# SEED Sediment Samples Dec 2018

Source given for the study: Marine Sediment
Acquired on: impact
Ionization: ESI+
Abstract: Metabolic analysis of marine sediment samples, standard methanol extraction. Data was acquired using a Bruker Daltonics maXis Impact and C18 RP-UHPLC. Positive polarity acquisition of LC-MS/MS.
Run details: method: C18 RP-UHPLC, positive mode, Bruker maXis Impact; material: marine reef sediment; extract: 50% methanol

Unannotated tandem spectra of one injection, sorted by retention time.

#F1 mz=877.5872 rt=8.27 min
**LARGE** 877.5865

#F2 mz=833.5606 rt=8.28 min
**LARGE** 833.5602

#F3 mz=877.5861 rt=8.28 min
**LARGE** 877.5865

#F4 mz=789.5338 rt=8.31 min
**LARGE** 789.5341

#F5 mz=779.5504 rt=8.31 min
**LARGE** 779.5505
**SMALL** 89.0625 90.9781 108.0854 133.0850 200.9507 226.9493 307.2664 309.2784 310.2811 310.9276 368.8891 437.1832 776.5142 776.9760 777.4919 778.0132

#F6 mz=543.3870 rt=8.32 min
**LARGE** 543.3879
**SMALL** 90.9800 200.9519 541.5485

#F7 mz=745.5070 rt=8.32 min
**LARGE** 745.5081

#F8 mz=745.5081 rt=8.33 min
**LARGE** 745.5085

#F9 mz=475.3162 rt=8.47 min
**LARGE** 120.9660 171.0988 251.0651 363.1882 475.3177
**SMALL** 90.9772 172.1023 200.9529 233.0940 252.0697 356.4390 364.1949 473.3466

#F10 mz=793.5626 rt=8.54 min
**LARGE** 793.5632
**SMALL** 90.9783 158.9644 200.9490 226.9513 326.8963 768.8234 790.5193 791.5081 791.5790

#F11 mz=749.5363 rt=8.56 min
**LARGE** 749.5367
**SMALL** 80.9473 140.0678 158.9658 200.9568 216.9241 218.9144 226.9479 410.8593 437.1890 746.4708 747.4940

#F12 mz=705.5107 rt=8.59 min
**LARGE** 158.9636 226.9497 705.5105
**SMALL** 90.9788 200.9515 218.9174 232.9128 320.8557 362.9258 644.0068 680.0812 702.4311 703.4333
